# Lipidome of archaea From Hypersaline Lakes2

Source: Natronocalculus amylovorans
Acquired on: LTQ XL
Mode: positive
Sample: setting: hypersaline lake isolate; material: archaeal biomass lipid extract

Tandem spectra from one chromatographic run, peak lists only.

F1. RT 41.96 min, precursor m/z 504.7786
248.980(239)
250.044(42)
250.978(117)
277.001(505)
278.018(108)
279.007(47)
291.111(56)
292.905(999)
384.061(83)
456.717(51)
469.014(32)
484.872(71)
486.069(53)
486.979(155)
487.918(39)
503.024(96)

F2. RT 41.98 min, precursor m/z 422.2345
128.089(60)
225.120(46)
239.179(205)
276.001(70)
284.271(43)
318.989(52)
332.189(37)
336.800(36)
338.045(70)
338.733(42)
360.941(410)
361.871(63)
362.943(94)
374.775(105)
376.101(236)
376.983(69)
378.180(63)
402.034(106)
403.115(388)
404.185(42)
404.842(260)
420.059(999)

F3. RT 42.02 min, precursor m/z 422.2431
86.099(75)
167.977(54)
195.123(57)
235.250(58)
238.996(185)
240.071(69)
284.928(58)
357.133(49)
360.935(225)
363.116(57)
375.089(99)
376.041(111)
376.825(76)
377.728(88)
385.931(50)
387.095(58)
402.330(113)
403.032(295)
404.360(191)
405.093(200)
406.932(64)
420.001(999)

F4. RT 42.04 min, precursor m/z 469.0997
249.033(125)
250.994(827)
254.979(32)
272.950(99)
383.993(318)
385.073(50)
412.840(131)
413.803(35)
414.824(38)
420.733(35)
421.835(51)
422.938(60)
430.773(999)
431.845(290)
432.941(248)
433.900(41)
448.788(231)
449.966(174)
451.007(231)
452.040(84)
452.996(71)
467.038(170)

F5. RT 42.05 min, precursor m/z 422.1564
86.038(45)
236.885(47)
239.072(232)
284.821(55)
293.849(81)
309.123(90)
336.704(109)
344.717(49)
350.350(50)
360.415(91)
361.066(215)
362.062(173)
363.017(178)
373.987(79)
374.879(110)
376.153(103)
384.960(96)
386.834(43)
402.897(367)
403.946(201)
404.934(316)
420.068(999)

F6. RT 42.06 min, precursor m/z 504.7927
248.987(213)
250.019(54)
250.975(130)
276.993(437)
277.937(105)
278.929(48)
291.059(53)
292.994(999)
384.021(108)
456.695(32)
468.843(37)
484.853(63)
486.020(72)
486.927(133)
487.882(47)
502.980(96)

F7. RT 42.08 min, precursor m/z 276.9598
204.055(38)
217.095(999)
256.851(108)
258.232(99)
259.106(347)

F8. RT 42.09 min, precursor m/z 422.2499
86.076(93)
127.049(34)
171.198(30)
208.909(49)
239.070(140)
336.786(98)
340.969(31)
360.129(49)
360.910(379)
362.060(39)
363.104(66)
364.064(61)
367.253(40)
376.081(69)
377.048(65)
386.691(57)
403.125(235)
404.373(157)
405.152(210)
410.992(32)
420.061(999)

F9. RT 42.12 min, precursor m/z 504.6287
249.036(302)
250.019(38)
250.999(137)
265.008(38)
277.021(647)
278.057(117)
278.912(60)
291.088(86)
292.902(999)
384.091(102)
456.711(48)
457.847(31)
458.788(30)
468.699(38)
484.866(75)
485.892(76)
486.918(168)
487.874(50)
503.054(72)

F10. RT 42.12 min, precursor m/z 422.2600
86.049(59)
107.026(52)
226.161(50)
239.083(250)
247.231(56)
272.999(48)
302.959(83)
336.770(94)
354.003(41)
360.333(45)
360.996(120)
362.082(54)
363.009(126)
376.327(173)
377.057(48)
385.012(75)
402.313(83)
403.119(110)
404.284(248)
405.119(234)
406.165(56)
419.971(999)

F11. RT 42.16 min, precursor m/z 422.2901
86.094(107)
171.099(39)
239.083(179)
240.176(40)
249.090(53)
283.129(41)
302.110(42)
303.066(43)
313.088(53)
342.695(45)
361.036(233)
362.360(68)
362.977(116)
376.227(97)
377.126(41)
385.027(117)
393.319(38)
402.984(415)
404.220(101)
404.992(375)
406.098(49)
419.985(999)

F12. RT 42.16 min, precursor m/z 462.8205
234.968(68)
249.042(362)
250.249(117)
250.888(999)
445.014(50)

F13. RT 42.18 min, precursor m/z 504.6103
249.006(302)
250.107(61)
251.003(108)
264.911(30)
276.951(625)
278.018(136)
278.950(50)
290.987(49)
292.918(999)
383.997(142)
385.067(31)
456.661(44)
458.781(34)
468.912(33)
484.924(82)
485.929(76)
486.913(151)
488.031(36)

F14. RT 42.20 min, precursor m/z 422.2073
86.098(101)
166.175(45)
222.975(54)
239.077(128)
240.079(59)
284.952(45)
336.389(44)
337.053(67)
361.000(312)
363.019(130)
374.177(91)
374.994(85)
376.122(202)
377.016(109)
385.083(89)
387.091(188)
391.232(51)
402.996(339)
404.251(120)
405.051(350)
405.928(49)
420.041(999)

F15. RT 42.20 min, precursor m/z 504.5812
249.089(319)
249.956(51)
250.877(139)
277.067(676)
278.124(154)
278.907(50)
290.974(86)
292.974(999)
384.061(122)
385.108(37)
427.089(31)
458.790(51)
484.966(100)
486.062(93)
486.922(154)
487.797(40)
502.297(35)

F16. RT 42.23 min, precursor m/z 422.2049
128.158(44)
149.087(41)
171.097(44)
209.050(51)
213.005(33)
239.076(260)
309.135(38)
336.851(90)
360.972(196)
361.995(105)
362.867(52)
374.878(83)
376.121(139)
377.141(111)
386.934(56)
393.065(56)
401.853(33)
403.051(192)
404.134(111)
404.999(172)
406.120(50)
420.104(999)

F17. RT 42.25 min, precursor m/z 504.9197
248.949(150)
250.078(33)
251.028(124)
276.980(335)
277.955(82)
279.067(47)
291.021(37)
292.924(999)
384.059(84)
468.914(31)
484.850(36)
486.039(67)
486.881(122)
487.881(38)
503.026(63)

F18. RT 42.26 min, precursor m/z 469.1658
248.973(140)
250.951(999)
254.902(41)
272.958(87)
383.971(323)
385.066(57)
407.330(46)
412.811(95)
413.940(36)
414.924(41)
421.806(54)
422.986(46)
430.907(822)
431.811(343)
432.858(275)
433.994(53)
448.852(217)
449.849(102)
450.961(250)
452.088(95)
452.915(82)
467.042(165)

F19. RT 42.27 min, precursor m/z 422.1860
208.121(37)
208.864(91)
230.041(40)
235.121(56)
239.098(244)
296.203(37)
303.150(40)
311.189(45)
336.946(62)
360.943(378)
361.847(53)
362.893(179)
374.879(120)
376.059(163)
377.119(63)
385.258(148)
387.060(86)
403.049(326)
404.104(172)
404.885(314)
406.040(63)
420.110(999)

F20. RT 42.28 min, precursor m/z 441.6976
229.920(396)
291.049(217)
334.998(136)
352.823(192)
356.026(91)
370.811(107)
380.048(110)
382.053(80)
384.071(170)
388.677(244)
394.003(187)
394.845(298)
396.046(153)
396.994(125)
404.767(999)
405.711(214)
406.765(412)
421.939(165)
422.907(934)
424.031(580)
424.891(819)
440.080(231)

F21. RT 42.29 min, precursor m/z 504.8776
249.100(180)
250.174(41)
251.020(166)
264.932(37)
277.007(395)
278.068(107)
279.020(34)
291.084(32)
292.894(999)
384.004(96)
385.067(33)
458.677(40)
468.914(32)
484.874(61)
485.827(59)
486.873(139)
488.050(45)
503.066(81)

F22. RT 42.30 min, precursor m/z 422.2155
137.108(53)
168.149(39)
227.215(41)
239.041(95)
240.134(86)
249.100(44)
258.736(43)
276.025(43)
355.441(40)
361.092(373)
362.009(52)
362.907(52)
374.301(53)
376.111(117)
376.813(84)
386.912(89)
392.180(71)
402.034(59)
402.990(402)
404.213(203)
405.009(621)
419.961(999)

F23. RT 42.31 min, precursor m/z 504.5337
248.959(344)
250.112(65)
250.934(146)
264.997(40)
276.911(709)
278.093(122)
279.039(66)
290.887(78)
293.000(999)
383.990(142)
457.653(37)
458.718(55)
468.750(32)
484.903(125)
485.805(68)
486.860(168)
488.011(32)
502.264(46)

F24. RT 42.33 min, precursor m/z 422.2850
167.131(42)
239.010(162)
240.124(34)
275.066(40)
325.213(34)
337.169(40)
361.019(232)
361.878(124)
363.030(186)
373.954(58)
374.885(56)
376.135(188)
376.927(67)
384.985(70)
386.778(59)
402.223(96)
403.184(161)
404.154(131)
404.868(339)
405.978(102)
419.971(999)

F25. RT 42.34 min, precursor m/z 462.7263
235.019(82)
249.009(377)
250.249(131)
250.890(999)
444.951(39)

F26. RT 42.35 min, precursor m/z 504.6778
248.963(234)
249.930(46)
251.011(131)
276.973(488)
277.966(93)
278.943(43)
291.010(50)
293.064(999)
384.079(108)
385.114(37)
456.688(59)
458.782(36)
484.968(73)
486.086(102)
486.957(144)
487.908(36)
503.056(80)

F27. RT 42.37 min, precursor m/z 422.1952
169.130(45)
195.145(58)
208.941(35)
211.005(34)
235.182(41)
238.964(71)
313.037(50)
337.073(160)
352.954(44)
361.022(171)
362.014(36)
363.223(95)
374.892(79)
375.999(235)
378.970(35)
384.235(89)
385.038(46)
386.092(37)
402.970(187)
404.053(174)
405.050(470)
420.092(999)

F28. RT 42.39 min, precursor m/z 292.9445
213.187(77)
216.945(58)
227.143(117)
230.802(109)
234.898(54)
239.214(58)
291.026(999)

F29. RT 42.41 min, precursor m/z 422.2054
171.054(75)
209.164(46)
239.281(95)
292.873(41)
295.230(47)
336.801(76)
348.980(38)
360.285(53)
360.964(230)
361.950(130)
363.009(112)
364.026(38)
374.425(76)
376.100(135)
377.036(50)
385.001(64)
403.137(270)
404.028(161)
404.900(404)
406.108(42)
414.107(40)
419.989(999)

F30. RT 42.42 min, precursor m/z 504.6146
248.901(250)
249.993(43)
251.045(147)
276.999(621)
277.911(122)
278.926(52)
291.015(56)
292.096(30)
292.930(999)
384.001(110)
456.735(52)
457.817(33)
468.869(38)
484.895(105)
485.926(79)
486.887(175)
487.909(36)
503.113(84)

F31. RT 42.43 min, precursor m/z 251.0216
165.862(65)
207.032(83)
230.958(348)
249.025(999)

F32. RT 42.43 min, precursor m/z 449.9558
235.013(742)
235.906(515)
236.991(499)
238.092(40)
360.940(47)
377.706(69)
378.706(207)
395.115(87)
395.936(377)
396.825(999)
402.781(45)
404.870(35)
413.003(97)
414.236(100)
414.921(344)
429.762(55)
430.377(93)
431.040(390)
432.151(254)
432.875(397)
434.119(39)
448.063(81)

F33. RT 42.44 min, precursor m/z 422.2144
86.100(53)
195.040(36)
209.048(59)
227.198(40)
239.165(54)
285.027(54)
302.010(35)
326.794(36)
360.944(243)
363.318(183)
367.403(35)
374.802(79)
376.267(124)
377.182(44)
386.290(77)
387.119(70)
399.336(68)
403.000(316)
404.302(206)
405.035(379)
405.957(79)
420.098(999)

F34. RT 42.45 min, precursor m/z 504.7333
248.949(215)
249.919(43)
251.007(148)
277.041(540)
278.059(90)
278.943(84)
291.072(54)
292.887(999)
384.027(106)
385.147(35)
457.875(36)
468.963(33)
484.832(61)
485.849(56)
486.921(142)
487.984(37)
502.989(96)

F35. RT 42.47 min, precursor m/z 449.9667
234.993(882)
235.993(511)
236.917(501)
283.035(33)
360.226(35)
361.014(50)
377.294(43)
378.149(88)
378.942(187)
391.005(39)
396.003(514)
396.750(999)
404.830(50)
412.001(39)
412.968(122)
414.267(215)
414.880(441)
429.850(98)
430.953(468)
431.834(126)
432.782(425)
448.098(52)

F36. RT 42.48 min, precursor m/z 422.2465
208.794(50)
239.162(145)
259.247(32)
360.836(159)
361.980(107)
363.086(105)
372.856(44)
375.012(59)
376.043(133)
377.033(53)
384.935(49)
386.145(58)
387.224(35)
388.239(32)
394.979(40)
402.896(234)
404.454(346)
405.147(239)
406.145(43)
414.321(58)
420.023(999)

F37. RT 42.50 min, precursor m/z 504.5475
248.999(307)
250.018(54)
250.926(138)
276.981(671)
278.085(143)
279.115(45)
290.981(66)
293.064(999)
384.036(118)
385.157(40)
456.715(55)
458.764(40)
468.836(49)
484.867(111)
485.907(85)
486.945(189)

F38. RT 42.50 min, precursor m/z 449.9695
234.990(785)
235.910(412)
236.918(443)
238.111(42)
283.044(34)
360.956(38)
378.805(260)
395.900(436)
396.877(999)
405.096(31)
413.009(170)
414.136(141)
414.876(456)
430.082(129)
431.004(360)
431.900(175)
432.775(401)
448.068(61)

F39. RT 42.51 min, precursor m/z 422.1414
86.091(96)
149.153(59)
166.918(68)
208.835(68)
238.970(80)
322.896(70)
338.737(56)
359.918(78)
360.944(265)
361.930(91)
364.033(54)
365.046(60)
373.971(110)
374.864(142)
376.146(131)
377.164(119)
384.704(75)
391.737(122)
402.878(210)
404.106(317)
404.929(217)
419.948(999)

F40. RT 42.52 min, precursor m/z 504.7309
249.000(214)
250.050(52)
250.938(130)
276.973(474)
277.974(109)
279.018(46)
291.027(65)
293.007(999)
384.106(88)
456.736(42)
468.951(34)
484.802(46)
485.894(66)
486.844(112)
487.731(40)
502.959(82)

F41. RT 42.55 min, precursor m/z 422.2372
107.109(54)
171.166(58)
208.889(55)
209.901(48)
239.236(43)
240.116(44)
277.018(50)
313.084(41)
315.018(54)
337.036(108)
352.842(40)
360.930(183)
363.120(98)
374.808(141)
376.130(140)
377.322(145)
384.835(79)
403.064(259)
405.010(470)
406.196(107)
414.858(43)
420.058(999)

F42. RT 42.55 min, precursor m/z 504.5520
249.087(290)
250.088(74)
250.988(154)
277.035(837)
278.085(159)
279.041(64)
291.023(65)
292.961(999)
384.117(157)
456.817(75)
458.832(37)
469.049(34)
484.884(123)
485.996(106)
486.855(208)
487.950(48)
502.145(33)

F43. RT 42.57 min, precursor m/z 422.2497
167.064(90)
194.969(56)
228.946(46)
239.126(154)
245.131(45)
274.944(39)
275.822(51)
285.042(68)
295.234(86)
336.794(70)
347.281(58)
360.980(245)
361.955(120)
363.164(182)
368.803(65)
374.834(100)
376.114(89)
376.971(52)
402.748(335)
403.893(246)
405.093(263)
420.027(999)

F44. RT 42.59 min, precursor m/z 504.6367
249.029(253)
250.198(63)
250.919(103)
276.940(549)
278.029(107)
279.020(39)
290.940(59)
292.995(999)
383.978(86)
450.895(39)
468.923(41)
484.936(57)
485.836(106)
486.861(153)

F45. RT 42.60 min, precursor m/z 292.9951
120.837(112)
188.866(59)
230.893(63)
235.046(36)
245.096(68)
257.183(208)
291.064(999)

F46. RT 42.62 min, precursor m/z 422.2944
126.995(61)
150.016(35)
166.898(50)
209.023(88)
215.175(35)
234.738(57)
238.894(155)
274.701(48)
333.080(43)
336.964(81)
360.921(382)
361.740(52)
363.016(146)
374.934(63)
376.129(135)
384.874(46)
402.233(79)
402.951(344)
404.113(269)
405.087(341)
406.090(110)
419.996(999)

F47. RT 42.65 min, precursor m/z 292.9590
191.106(54)
195.135(68)
231.865(59)
235.047(264)
256.918(859)
291.017(999)

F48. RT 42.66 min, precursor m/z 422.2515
208.983(70)
224.814(67)
239.047(221)
261.123(34)
337.037(46)
338.921(66)
349.418(58)
360.959(286)
362.073(100)
362.967(145)
374.770(38)
376.134(150)
377.091(75)
378.211(40)
380.169(35)
384.854(71)
386.050(53)
387.155(102)
403.156(246)
404.094(104)
404.865(331)
420.026(999)

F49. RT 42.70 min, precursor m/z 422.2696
86.101(66)
208.991(72)
209.989(39)
239.002(144)
249.121(35)
319.257(43)
360.996(336)
362.062(55)
363.094(219)
374.935(138)
376.159(93)
377.117(41)
384.452(56)
385.146(39)
386.302(85)
387.231(47)
392.112(41)
402.216(50)
402.867(218)
404.054(210)
404.930(290)
420.078(999)

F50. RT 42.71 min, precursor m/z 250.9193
217.147(30)
231.147(151)
232.029(136)
232.996(134)
248.981(999)

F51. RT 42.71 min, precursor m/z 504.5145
249.026(390)
250.043(61)
250.966(136)
264.899(32)
277.017(788)
278.010(137)
278.878(62)
291.036(87)
292.892(999)
384.074(139)
385.156(33)
450.917(31)
456.731(68)
458.833(31)
466.744(36)
468.875(62)
484.841(135)
485.859(82)
486.887(186)
487.892(41)
502.248(64)

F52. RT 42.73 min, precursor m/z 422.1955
126.845(63)
148.946(45)
167.189(38)
208.963(73)
239.187(164)
292.873(58)
336.762(123)
360.147(50)
360.889(201)
362.026(52)
374.885(89)
376.048(91)
377.165(75)
378.757(66)
384.929(79)
401.820(49)
402.984(306)
403.983(203)
404.962(344)
406.080(66)
414.239(63)
419.994(999)

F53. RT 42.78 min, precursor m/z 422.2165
86.117(93)
170.957(58)
194.828(39)
208.968(60)
239.033(163)
241.901(41)
275.779(45)
276.881(52)
312.918(49)
338.755(38)
348.848(47)
360.985(413)
362.297(69)
362.964(169)
364.147(37)
376.040(103)
376.939(131)
384.801(119)
403.095(269)
404.345(162)
405.212(413)
420.095(999)

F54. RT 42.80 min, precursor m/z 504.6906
248.993(257)
250.046(45)
251.015(109)
276.990(506)
278.004(98)
279.033(63)
290.982(50)
293.004(999)
384.029(81)
450.879(44)
468.798(38)
485.040(77)
486.176(67)
486.849(133)
487.945(33)
503.172(96)

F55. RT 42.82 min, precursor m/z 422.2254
193.240(41)
195.230(38)
208.898(78)
216.965(35)
234.869(42)
238.990(165)
240.130(36)
271.111(35)
348.947(40)
361.079(293)
363.005(182)
376.150(216)
377.211(69)
378.003(40)
384.958(97)
386.859(35)
402.461(44)
403.125(326)
404.171(109)
404.957(246)
406.152(61)
419.972(999)

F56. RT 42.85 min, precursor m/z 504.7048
248.929(233)
249.991(52)
251.030(139)
264.968(33)
276.955(567)
277.973(111)
279.025(64)
290.990(65)
293.048(999)
384.026(107)
450.912(50)
456.836(35)
468.846(35)
484.964(60)
485.880(67)
486.984(125)
487.967(55)
503.175(75)

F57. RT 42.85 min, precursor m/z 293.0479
220.893(40)
234.924(138)
239.004(54)
248.969(80)
256.995(999)
264.886(49)
274.047(63)
290.983(826)

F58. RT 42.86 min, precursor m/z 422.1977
171.083(51)
238.947(84)
251.200(41)
270.885(35)
313.020(38)
320.827(37)
336.860(94)
343.088(35)
360.873(314)
362.039(77)
363.136(126)
374.216(62)
375.045(126)
376.019(155)
376.914(57)
383.807(44)
386.318(74)
387.215(59)
403.264(184)
404.771(496)
405.876(106)
419.998(999)

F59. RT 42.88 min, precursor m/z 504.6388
248.937(300)
250.066(34)
250.934(146)
264.982(30)
277.033(641)
278.008(137)
278.892(63)
291.025(62)
292.910(999)
384.108(87)
385.092(36)
450.931(73)
456.849(31)
468.964(35)
484.838(67)
486.185(94)
486.960(113)
487.829(36)
503.072(76)

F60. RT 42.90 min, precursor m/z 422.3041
86.122(106)
187.146(34)
194.935(33)
208.915(50)
239.033(179)
240.304(42)
284.794(32)
361.020(157)
361.930(65)
362.820(115)
363.920(42)
374.819(54)
376.148(69)
376.956(35)
385.917(31)
386.935(61)
393.168(109)
402.800(305)
403.834(93)
404.993(343)
406.009(109)
420.066(999)

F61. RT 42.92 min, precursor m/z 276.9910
191.223(60)
198.949(102)
216.992(999)
231.136(41)
240.971(53)
258.963(510)

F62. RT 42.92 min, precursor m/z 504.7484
248.935(244)
250.078(50)
250.896(141)
276.965(475)
277.989(131)
279.032(59)
291.022(52)
293.000(999)
383.956(99)
450.823(76)
484.922(60)
486.019(84)
486.839(115)
487.934(34)
503.060(80)

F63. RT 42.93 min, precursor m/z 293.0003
190.948(106)
231.988(48)
233.071(193)
235.048(376)
238.855(157)
246.920(185)
256.955(999)
274.998(75)
291.109(618)
